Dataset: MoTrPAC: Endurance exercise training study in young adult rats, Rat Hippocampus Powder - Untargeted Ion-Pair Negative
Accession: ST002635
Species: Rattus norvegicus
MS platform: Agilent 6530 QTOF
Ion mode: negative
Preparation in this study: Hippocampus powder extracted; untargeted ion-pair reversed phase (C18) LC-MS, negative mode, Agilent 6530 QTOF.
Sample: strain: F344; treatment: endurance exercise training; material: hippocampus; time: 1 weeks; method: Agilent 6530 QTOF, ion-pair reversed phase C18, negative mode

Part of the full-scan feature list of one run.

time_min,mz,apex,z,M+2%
7.95,1032.031,2.2e3,-,-
7.95,1010.052,1.7e3,-,-
7.95,514.968,1.3e3,-,-
7.97,1078.023,2.9e3,1,-
7.97,1054.008,1.8e3,-,-
7.97,1063.018,1.6e3,-,-
7.97,792.991,1.5e3,-,-
7.98,708.018,4.4e3,-,-
7.98,622.037,4.3e3,1,-
7.98,1049.070,4.2e3,-,-
7.98,1071.049,3.1e3,1,-
7.98,1019.048,2.7e3,-,-
7.98,1093.032,2.3e3,-,-
7.98,1087.020,1.9e3,-,-
7.98,1041.031,1.7e3,-,-
7.98,59.011,1.3e3,-,-
7.98,1178.007,1.1e3,-,-
8.00,1097.066,4.4e3,-,-
8.00,607.026,3.9e3,-,-
8.00,717.019,3.8e3,-,-
8.00,817.000,3.8e3,-,-
8.00,1043.061,3.6e3,1,20
8.00,1065.043,3.1e3,-,-
8.00,532.012,3.0e3,-,-
8.00,517.001,2.5e3,-,-
8.00,782.064,2.3e3,-,-
8.00,431.988,2.0e3,-,-
8.00,446.934,1.8e3,-,-
8.00,810.982,1.4e3,-,-
8.00,955.902,1.0e3,-,-
8.00,939.004,9.6e2,-,-
8.00,519.015,9.6e2,-,-
8.02,363.028,3.7e3,-,-
8.02,1119.044,2.9e3,-,-
8.02,754.009,2.6e3,-,-
8.02,763.007,2.3e3,-,-
8.02,1124.010,1.9e3,-,-
8.02,797.075,1.7e3,-,-
8.02,895.045,1.6e3,-,-
8.02,459.989,1.5e3,-,-
8.02,444.985,1.4e3,-,-
8.02,1091.094,1.2e3,-,-
8.02,921.047,1.1e3,-,-
8.02,1077.067,1.1e3,-,-
8.02,917.014,1.1e3,-,-
8.05,697.087,2.4e3,-,-
8.05,906.632,1.0e3,-,-
8.07,817.056,3.8e3,1,-
8.07,348.086,2.7e3,-,-
8.07,754.062,2.7e3,1,-
8.07,384.032,2.6e3,-,-
8.07,1124.090,2.0e3,-,-
8.07,1065.114,1.9e3,-,-
8.07,1082.142,1.9e3,-,-
8.07,1126.114,1.8e3,1,-
8.07,910.120,1.8e3,-,-
8.07,1104.114,1.5e3,-,-
8.07,1071.127,1.3e3,-,-
8.07,845.065,1.3e3,-,-
8.07,848.036,1.2e3,-,-
8.07,708.068,1.2e3,-,-
8.07,1148.100,1.1e3,-,-
8.07,542.023,1.1e3,-,-
8.07,734.085,1.1e3,-,-
8.08,769.073,3.2e3,1,-
8.08,1139.102,2.2e3,1,-
8.08,466.037,2.0e3,-,-
8.08,811.040,1.9e3,-,-
8.08,1134.126,1.9e3,-,-
8.08,1154.111,1.5e3,-,-
8.08,1196.077,1.5e3,-,-
8.08,826.051,1.4e3,-,-
8.08,917.053,1.3e3,-,-
8.08,911.026,1.3e3,-,-
8.08,446.965,1.0e3,-,-
8.08,1034.132,1.0e3,-,-
8.08,802.043,9.8e2,-,-
8.10,933.299,1.0e3,-,-
8.10,462.992,1.0e3,-,-
8.10,785.038,9.8e2,-,-
8.12,1106.105,9.8e2,-,-
8.12,706.043,9.5e2,-,-
8.13,721.056,1.5e3,-,-
8.13,902.037,1.3e3,-,-
8.13,1069.105,1.1e3,-,-
8.15,699.074,2.6e3,-,-
8.20,463.011,1.3e3,-,-
8.23,545.012,1.0e3,-,-
8.27,940.002,1.3e3,-,-
8.28,1051.946,3.4e3,1,14
8.28,1062.013,2.0e3,-,-
8.28,507.974,1.2e3,-,-
8.28,422.998,1.0e3,-,-
8.30,134.047,1.1e3,-,-
8.30,1037.925,1.0e3,-,-
8.35,434.072,1.9e3,-,-
8.36,658.259,1.3e3,-,-
8.36,217.003,1.0e3,-,-
8.36,116.929,9.8e2,-,-
8.38,505.001,1.1e3,-,-
8.41,59.015,1.1e3,-,-
8.43,61.989,4.0e3,-,-
8.43,130.944,1.7e3,-,-
8.46,816.048,2.0e3,-,-
8.48,709.116,4.3e3,-,-
8.48,1096.101,4.1e3,1,57
8.48,1101.117,2.1e3,-,-
8.48,666.103,1.8e3,-,-
8.48,1057.183,1.7e3,-,-
8.48,749.040,1.6e3,-,-
8.48,814.073,1.4e3,-,-
8.48,529.004,1.3e3,-,-
8.48,1035.146,1.1e3,-,-
8.48,451.043,1.1e3,-,-
8.50,504.046,3.8e3,1,-
8.50,319.037,1.4e3,-,-
8.50,128.928,1.4e3,-,-
8.50,66.704,1.0e3,-,-
8.51,1065.170,4.3e3,-,-
8.51,59.909,3.5e3,-,-
8.51,61.115,3.2e3,-,-
8.51,1059.157,2.8e3,2,-
8.51,429.062,2.7e3,1,-
8.51,61.856,1.9e3,-,-
8.51,62.174,1.8e3,-,-
8.51,707.136,1.8e3,-,-
8.51,102.237,1.7e3,-,-
8.51,107.578,1.5e3,-,-
8.51,103.545,1.3e3,-,-
8.51,75.137,1.3e3,-,-
8.51,62.493,1.1e3,-,-
8.51,60.787,1.1e3,-,-
8.51,107.529,1.1e3,-,-
8.51,263.023,1.0e3,-,-
8.51,62.120,1.0e3,-,-
8.51,751.037,9.4e2,-,-
8.53,60.038,3.9e3,-,-
8.53,61.063,3.8e3,-,-
8.53,60.009,3.7e3,-,-
8.53,79.268,3.1e3,-,-
8.53,60.117,2.9e3,-,-
8.53,124.246,2.9e3,-,-
8.53,79.328,2.5e3,-,-
8.53,59.854,2.5e3,-,-
8.53,61.776,2.4e3,-,-
8.53,885.625,2.2e3,-,-
8.53,80.624,2.1e3,-,-
8.53,78.961,2.0e3,-,-
8.53,91.699,2.0e3,-,-
8.53,79.385,1.9e3,-,-
8.53,79.150,1.9e3,-,-
8.53,89.837,1.9e3,-,-
8.53,89.651,1.9e3,-,-
8.53,60.825,1.7e3,-,-
8.53,102.108,1.7e3,-,-
8.53,75.180,1.7e3,-,-
8.53,91.795,1.7e3,-,-
8.53,80.684,1.6e3,-,-
8.53,100.742,1.6e3,-,-
8.53,60.747,1.5e3,-,-
8.53,125.799,1.4e3,-,-
8.53,1013.163,1.4e3,-,-
8.53,74.232,1.4e3,-,-
8.53,125.728,1.4e3,-,-
8.53,125.940,1.4e3,-,-
8.53,102.304,1.3e3,-,-
8.53,163.028,1.3e3,-,-
8.53,76.131,1.3e3,-,-
8.53,89.699,1.3e3,-,-
8.53,64.261,1.2e3,-,-
8.53,61.905,1.2e3,-,-
8.53,107.632,1.2e3,-,-
8.53,1054.201,1.1e3,-,-
8.53,91.982,1.1e3,-,-
8.53,90.718,9.9e2,-,-
8.53,74.275,9.6e2,-,-
8.55,59.880,3.4e3,-,-
8.55,61.617,3.1e3,-,-
8.55,61.169,3.0e3,-,-
8.55,60.064,2.9e3,-,-
8.55,80.565,2.8e3,-,-
8.55,80.506,2.8e3,-,-
8.55,89.745,2.7e3,-,-
8.55,59.802,2.6e3,-,-
8.55,79.209,2.5e3,-,-
8.55,61.010,2.1e3,-,-
8.55,102.173,2.0e3,-,-
8.55,96.969,1.8e3,-,-
8.55,61.538,1.8e3,-,-
8.55,63.506,1.7e3,-,-
8.55,80.447,1.7e3,-,-
8.55,80.742,1.6e3,-,-
8.55,63.617,1.6e3,-,-
8.55,576.075,1.5e3,-,-
8.55,51.227,1.2e3,-,-
8.55,93.769,1.1e3,-,-
8.55,100.615,1.1e3,-,-
8.55,51.375,1.1e3,-,-
8.55,90.861,1.1e3,-,-
8.55,93.864,1.0e3,-,-
8.55,79.509,1.0e3,-,-
8.55,61.380,9.9e2,-,-
8.56,63.454,3.4e3,-,-
8.56,888.632,3.3e3,2,-
8.56,61.697,3.1e3,-,-
8.56,61.220,2.6e3,-,-
8.56,63.293,2.3e3,-,-
8.56,62.281,2.2e3,-,-
8.56,62.227,2.2e3,-,-
8.56,793.046,1.9e3,-,-
8.56,688.484,1.9e3,-,-
8.56,81.872,1.8e3,-,-
8.56,51.301,1.8e3,-,-
8.56,63.534,1.7e3,-,-
8.56,81.813,1.7e3,-,-
8.56,62.384,1.5e3,-,-
8.56,443.986,1.3e3,-,-
8.56,718.109,1.3e3,-,-
8.56,1077.182,1.3e3,-,-
8.56,91.887,1.3e3,-,-
8.56,81.990,1.3e3,-,-
8.56,126.579,1.3e3,-,-
8.56,83.126,1.1e3,-,-
8.56,472.086,1.1e3,-,-
8.56,127.433,1.1e3,-,-
8.56,144.528,1.0e3,-,-
8.56,127.365,9.8e2,-,-
8.56,458.069,9.6e2,-,-
8.56,62.973,9.6e2,-,-
8.58,1070.148,4.4e3,2,-
8.58,1081.139,3.6e3,2,-
8.58,368.038,3.0e3,-,-
8.58,1160.138,2.9e3,1,-
8.58,797.103,2.6e3,-,-
8.58,731.078,2.5e3,1,-
8.58,558.064,1.9e3,-,-
8.58,81.931,1.8e3,-,-
8.58,792.088,1.8e3,-,-
8.58,63.373,1.6e3,-,-
8.58,63.134,1.5e3,-,-
8.58,907.607,1.4e3,-,-
8.58,83.186,1.3e3,-,-
8.58,507.021,1.3e3,-,-
8.58,65.396,1.3e3,-,-
8.58,65.316,1.3e3,-,-
8.58,56.246,1.2e3,-,-
8.58,105.054,1.2e3,-,-
8.58,54.501,1.1e3,-,-
8.58,65.883,1.0e3,-,-
8.58,64.663,9.6e2,-,-
8.60,1100.115,4.2e3,-,-
8.60,450.041,4.1e3,-,-
8.60,899.624,3.8e3,2,-
8.60,1084.648,3.0e3,-,-
8.60,526.028,2.8e3,-,-
8.60,1056.179,2.7e3,-,-
8.60,896.617,2.2e3,2,-
8.60,461.997,1.8e3,-,-
8.60,67.032,1.6e3,-,-
8.60,65.233,1.6e3,-,-
8.60,1122.120,1.4e3,-,-
8.60,1102.118,1.2e3,-,-
8.60,815.025,1.0e3,-,-
8.60,54.653,9.5e2,-,-
8.61,606.085,3.6e3,1,-
8.61,1163.104,3.6e3,1,-
8.61,794.060,3.4e3,1,-
8.61,1182.120,2.9e3,1,-
8.61,942.111,1.9e3,-,-
8.61,1118.081,1.7e3,-,-
8.61,453.016,1.6e3,-,-
8.61,953.146,1.5e3,-,-
8.61,1092.129,1.5e3,-,-
8.61,586.050,1.5e3,-,-
8.61,529.007,1.3e3,-,-
8.61,1134.620,1.3e3,-,-
8.63,513.037,3.4e3,-,-
8.63,1106.127,2.2e3,1,-
8.63,819.085,2.2e3,1,-
8.63,835.056,2.1e3,-,-
8.63,915.108,1.6e3,-,-
8.63,710.116,1.4e3,-,-
8.63,822.061,1.4e3,-,-
8.63,568.046,1.1e3,-,-
8.65,532.044,3.5e3,1,-
8.65,516.011,2.9e3,-,-
8.65,1185.090,2.0e3,1,-
8.65,535.019,1.9e3,-,-
8.65,608.029,1.8e3,-,-
8.65,614.048,1.3e3,-,-
8.65,1191.103,1.0e3,-,-
8.66,885.056,4.1e3,1,-
8.66,1012.314,1.6e3,-,-
8.66,879.037,1.5e3,-,-
8.66,920.033,1.4e3,-,-
8.66,901.024,1.2e3,-,-
8.66,690.032,1.1e3,-,-
8.66,619.996,1.1e3,-,-
8.66,537.993,1.0e3,-,-
8.66,986.002,1.0e3,-,-
8.66,683.080,9.7e2,-,-
8.66,509.993,9.6e2,-,-
8.68,970.034,1.7e3,-,-
8.68,1051.947,1.3e3,-,-
8.68,1055.010,1.0e3,-,-
8.71,1011.310,2.0e3,-,-
8.71,600.989,1.4e3,-,-
8.75,853.219,2.1e3,-,-
8.76,61.989,3.5e3,-,-
8.76,306.077,2.2e3,-,-
8.76,528.139,2.1e3,-,-
8.78,875.199,1.5e3,-,-
8.83,130.944,1.3e3,-,-
8.88,59.015,1.3e3,-,-
8.90,422.996,9.7e2,-,-
8.98,1002.171,3.9e3,1,28
8.98,962.182,3.0e3,1,-
8.98,984.167,2.9e3,1,-
8.98,677.091,2.4e3,-,-
8.98,740.086,2.2e3,-,-
8.98,528.137,1.7e3,-,-
8.98,1140.288,1.6e3,-,-
8.98,762.068,1.2e3,-,-
9.00,844.359,2.3e3,1,-
9.00,671.076,2.0e3,-,-
9.00,974.200,1.8e3,1,-
9.00,1118.307,1.8e3,1,-
9.00,950.194,1.6e3,-,-
9.01,928.712,1.5e3,-,-
9.01,871.171,1.4e3,-,-
9.01,802.311,1.0e3,-,-
9.01,733.051,1.0e3,-,-
9.01,739.023,9.5e2,-,-
9.03,731.104,1.7e3,-,-
9.05,652.171,3.2e3,1,27
9.05,667.066,2.7e3,-,-
9.05,917.212,1.7e3,-,-
9.05,1090.752,1.3e3,2,-
9.05,951.201,9.5e2,-,-
9.06,261.073,3.4e3,-,-
9.06,669.062,1.8e3,-,-
9.06,275.089,1.7e3,-,-
9.06,948.173,1.6e3,-,-
9.06,939.202,1.3e3,-,-
9.06,974.205,1.1e3,-,-
9.06,1092.252,1.1e3,-,-
9.08,247.057,1.9e3,-,-
9.08,928.208,1.7e3,-,-
9.08,661.127,1.2e3,-,-
9.08,895.207,1.1e3,-,-
9.10,636.128,3.3e3,1,-
9.10,773.197,2.4e3,1,-
9.10,1007.240,1.7e3,1,50
9.10,1166.276,1.5e3,-,-
9.10,303.120,1.3e3,-,-
9.10,668.067,1.1e3,-,-
9.11,903.173,1.2e3,-,-
9.11,881.190,1.2e3,-,-
9.13,1119.237,2.4e3,1,-
9.13,650.100,1.9e3,-,-
9.13,964.169,9.7e2,-,-
9.15,1097.254,3.6e3,1,36
9.16,734.066,1.4e3,-,-
9.16,756.053,1.3e3,-,-
9.18,1038.022,4.2e3,1,-
9.18,117.020,3.8e3,-,-
9.18,1148.222,2.0e3,1,-
9.20,397.037,1.6e3,-,-
9.20,1170.202,1.5e3,1,30
9.21,304.062,1.6e3,-,-
9.21,558.055,1.1e3,-,-
9.21,888.126,1.1e3,-,-
9.23,1055.198,2.9e3,1,71
9.23,866.145,2.4e3,1,-
9.23,564.065,1.4e3,-,-
9.23,1033.214,1.4e3,1,-
9.23,1077.181,1.4e3,-,-
9.23,557.092,1.3e3,-,-
9.23,1191.223,1.2e3,-,-
9.25,768.128,1.6e3,1,-
9.25,790.108,9.6e2,1,-
9.26,824.179,3.5e3,1,-
9.26,868.140,3.0e3,1,-
9.26,236.024,1.7e3,-,-
9.26,931.134,1.7e3,-,-
9.26,1079.177,1.5e3,-,-
9.28,61.989,3.1e3,-,-
9.28,720.100,2.5e3,1,-
9.28,322.045,2.1e3,-,-
9.28,953.119,1.4e3,-,-
9.28,404.149,1.3e3,-,-
9.30,837.089,4.2e3,-,-
9.30,815.106,3.1e3,1,-
9.30,717.126,2.8e3,-,-
9.30,859.068,2.2e3,-,-
9.30,951.133,1.5e3,-,-
9.30,1004.166,1.3e3,-,-
9.30,820.047,1.2e3,-,-
9.30,796.008,1.2e3,-,-
9.31,672.007,4.3e3,-,-
